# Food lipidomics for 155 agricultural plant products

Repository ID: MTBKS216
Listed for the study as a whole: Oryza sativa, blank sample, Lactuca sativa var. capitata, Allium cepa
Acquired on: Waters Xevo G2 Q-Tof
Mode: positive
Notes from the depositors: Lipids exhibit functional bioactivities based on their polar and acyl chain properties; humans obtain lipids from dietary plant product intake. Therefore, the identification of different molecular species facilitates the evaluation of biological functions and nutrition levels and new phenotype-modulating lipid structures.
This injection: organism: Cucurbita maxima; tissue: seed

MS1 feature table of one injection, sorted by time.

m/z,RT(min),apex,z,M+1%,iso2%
127.0743,0.05,4.8e2,-,-,-
172.9593,0.06,2.8e2,-,-,-
237.1727,0.08,3.8e2,-,-,-
193.1458,0.08,3.3e2,-,-,-
163.1323,0.09,5.9e2,-,-,-
182.9928,0.09,2.7e2,-,-,-
235.1711,0.09,2.7e2,-,-,-
185.1215,0.09,2.6e2,-,-,-
213.1812,0.10,3.1e2,-,-,-
156.0776,0.11,4.2e2,-,-,-
149.0274,0.11,3.3e2,-,-,-
258.1151,0.12,4.2e2,-,-,-
185.1507,0.12,9.9e2,-,-,-
215.0217,0.12,3.7e2,-,-,-
239.1520,0.12,3.5e2,-,-,-
145.9819,0.13,6.6e2,-,-,-
182.9852,0.14,4.8e2,-,-,-
193.1412,0.15,5.7e2,-,-,-
228.2027,0.15,5.1e2,-,-,-
129.1090,0.16,4.1e2,-,-,-
141.9621,0.16,2.8e2,-,-,-
167.1108,0.16,2.0e2,-,-,-
111.0898,0.17,2.5e2,-,-,-
153.0926,0.17,2.0e2,-,-,-
267.1442,0.18,8.1e2,-,-,-
241.2042,0.18,5.6e2,-,-,-
135.1089,0.18,4.0e2,-,-,-
115.0775,0.18,3.1e2,-,-,-
169.0894,0.18,2.4e2,-,-,-
239.1478,0.18,2.2e2,-,-,-
228.1927,0.19,8.8e2,-,-,-
391.2871,0.19,7.1e2,-,-,-
155.9763,0.20,5.5e2,-,-,-
167.0879,0.20,3.8e2,-,-,-
130.0494,0.20,3.0e2,-,-,-
125.9345,0.20,2.6e2,-,-,-
123.0579,0.21,2.5e2,-,-,-
171.1456,0.22,1.4e3,-,-,-
145.9866,0.22,2.6e2,-,-,-
205.0663,0.23,1.2e3,-,-,-
416.1424,0.25,5.9e2,-,-,-
231.0874,0.25,5.8e2,-,-,-
181.0791,0.27,1.9e3,-,-,-
132.1018,0.27,1.8e3,-,-,-
267.1487,0.27,1.5e3,-,-,-
235.1548,0.27,1.4e3,-,-,-
206.0996,0.27,1.3e3,-,-,-
107.0711,0.27,1.0e3,-,-,-
357.1427,0.27,9.7e2,-,-,-
116.0703,0.27,9.3e2,-,-,-
403.1367,0.27,8.5e2,-,-,-
185.1163,0.27,6.0e2,-,-,-
223.1602,0.27,5.6e2,-,-,-
153.0951,0.27,3.6e2,-,-,-
176.1023,0.27,3.4e2,-,-,-
150.0766,0.27,2.8e2,-,-,-
207.1392,0.30,2.2e3,-,-,-
200.0715,0.30,2.0e3,-,-,-
179.0698,0.30,1.6e3,-,-,-
193.1426,0.30,1.5e3,-,-,-
225.1107,0.30,1.3e3,-,-,-
158.1168,0.30,1.1e3,-,-,-
166.0859,0.30,1.0e3,-,-,-
117.0913,0.30,9.6e2,-,-,-
213.1109,0.30,9.5e2,-,-,-
188.1277,0.30,9.2e2,-,-,-
167.1029,0.30,8.9e2,-,-,-
216.0877,0.30,7.8e2,-,-,-
114.0920,0.30,7.5e2,-,-,-
283.1726,0.30,5.1e2,-,-,-
118.0651,0.30,5.0e2,-,-,-
190.1189,0.30,4.3e2,-,-,-
251.1836,0.33,2.4e3,-,-,-
186.1501,0.33,1.4e3,-,-,-
373.1254,0.33,1.2e3,-,-,-
215.0810,0.33,1.1e3,-,-,-
327.2068,0.33,9.9e2,-,-,-
179.0748,0.33,9.8e2,-,-,-
149.0605,0.33,9.1e2,-,-,-
109.1028,0.33,9.1e2,-,-,-
187.1312,0.33,8.5e2,-,-,-
141.0921,0.33,7.7e2,-,-,-
389.1234,0.33,7.4e2,-,-,-
207.1603,0.33,5.8e2,-,-,-
147.0761,0.33,4.3e2,-,-,-
152.0173,0.34,1.5e3,-,-,-
207.1341,0.34,1.4e3,-,-,-
366.2299,0.34,1.2e3,-,-,-
387.1437,0.34,1.1e3,-,-,-
216.1581,0.34,7.6e2,-,-,-
309.1301,0.34,6.8e2,-,-,-
331.1896,0.34,5.9e2,-,-,-
133.0986,0.34,5.5e2,-,-,-
357.1256,0.34,4.6e2,-,-,-
177.0563,0.34,3.8e2,-,-,-
135.1208,0.34,2.5e2,-,-,-
205.1192,0.34,2.5e2,-,-,-
304.1747,0.35,1.7e3,-,-,-
198.1492,0.35,1.6e3,-,-,-
197.0716,0.35,1.4e3,-,-,-
225.1480,0.35,1.2e3,-,-,-
267.1530,0.35,1.0e3,-,-,-
209.1539,0.35,9.8e2,-,-,-
204.1019,0.35,7.9e2,-,-,-
185.0691,0.35,6.8e2,-,-,-
255.1639,0.35,6.5e2,-,-,-
151.1100,0.35,4.9e2,-,-,-
208.1380,0.35,4.5e2,-,-,-
269.1404,0.36,2.2e3,-,-,-
349.2021,0.36,2.1e3,-,-,-
279.1550,0.36,1.3e3,-,-,-
392.2258,0.36,1.2e3,-,-,-
163.1326,0.36,1.1e3,-,-,-
215.1622,0.36,8.9e2,-,-,-
230.1751,0.36,7.5e2,-,-,-
237.1474,0.36,6.7e2,-,-,-
255.1554,0.36,5.4e2,-,-,-
241.1436,0.36,5.3e2,-,-,-
151.1144,0.36,4.5e2,-,-,-
293.0904,0.36,4.0e2,-,-,-
221.1474,0.36,3.9e2,-,-,-
216.1950,0.37,2.2e3,1,12,-
269.1895,0.37,2.2e3,-,-,-
346.2620,0.37,1.3e3,-,-,-
197.1544,0.37,1.1e3,-,-,-
351.2039,0.37,1.1e3,-,-,-
212.1660,0.37,1.0e3,-,-,-
253.1789,0.37,8.0e2,-,-,-
201.1689,0.37,8.0e2,-,-,-
169.1222,0.37,7.2e2,-,-,-
173.1228,0.37,6.9e2,-,-,-
325.0979,0.37,4.3e2,-,-,-
318.1879,0.37,2.4e2,-,-,-
157.0795,0.37,2.0e2,-,-,-
173.1131,0.39,5.2e2,-,-,-
208.1236,0.39,3.5e2,-,-,-
266.1721,0.40,2.5e3,-,-,-
309.2012,0.40,8.7e2,-,-,-
355.1845,0.40,5.8e2,-,-,-
241.1838,0.40,5.8e2,-,-,-
196.9997,0.40,4.0e2,-,-,-
183.1436,0.40,3.8e2,-,-,-
213.1482,0.42,9.4e2,-,-,-
236.1757,0.42,4.7e2,-,-,-
185.1129,0.42,4.2e2,-,-,-
217.1072,0.42,3.6e2,-,-,-
263.0802,0.43,1.4e3,-,-,-
391.2774,0.43,9.4e2,-,-,-
186.0908,0.43,9.4e2,-,-,-
266.1506,0.43,8.2e2,-,-,-
241.2018,0.43,7.9e2,-,-,-
236.1564,0.43,5.8e2,-,-,-
227.2116,0.43,5.1e2,-,-,-
214.0887,0.43,4.8e2,-,-,-
175.1475,0.45,1.9e3,-,-,-
295.2269,0.45,9.4e2,-,-,-
149.0235,0.45,7.6e2,-,-,-
183.1375,0.45,3.3e2,-,-,-
223.0956,0.45,2.9e2,-,-,-
251.1864,0.46,1.7e3,-,-,-
177.0548,0.46,1.4e3,-,-,-
271.2266,0.46,8.0e2,-,-,-
205.1451,0.46,7.9e2,-,-,-
256.2258,0.46,7.8e2,-,-,-
147.1159,0.46,3.2e2,-,-,-
420.3299,0.46,2.7e2,-,-,-
263.1619,0.46,2.3e2,-,-,-
348.2725,0.47,1.1e3,-,-,-
283.1512,0.47,7.9e2,-,-,-
268.1915,0.47,7.1e2,-,-,-
223.1728,0.47,6.7e2,-,-,-
187.1215,0.47,5.3e2,-,-,-
297.2159,0.47,4.3e2,-,-,-
237.1579,0.47,3.8e2,-,-,-
227.1626,0.47,2.8e2,-,-,-
151.1472,0.47,2.2e2,-,-,-
173.1169,0.49,3.8e2,-,-,-
229.1414,0.50,5.9e2,-,-,-
134.1181,0.50,5.8e2,-,-,-
283.1816,0.50,4.8e2,-,-,-
239.2016,0.50,3.9e2,-,-,-
199.1310,0.50,3.7e2,-,-,-
156.1149,0.52,1.0e3,-,-,-
237.1820,0.52,3.8e2,-,-,-
307.1882,0.52,2.8e2,-,-,-
391.2846,0.53,8.9e2,-,-,-
235.1757,0.53,5.5e2,-,-,-
242.2121,0.55,7.4e2,-,-,-
151.0943,0.55,6.1e2,-,-,-
199.1698,0.55,5.3e2,-,-,-
158.1529,0.55,4.5e2,-,-,-
309.2256,0.55,3.7e2,-,-,-
277.1925,0.55,2.9e2,-,-,-
235.1845,0.56,7.7e2,-,-,-
155.9738,0.56,7.0e2,-,-,-
159.1128,0.56,6.0e2,-,-,-
135.1038,0.56,4.8e2,-,-,-
215.0213,0.56,3.5e2,-,-,-
241.1801,0.56,2.6e2,-,-,-
237.1869,0.57,6.8e2,-,-,-
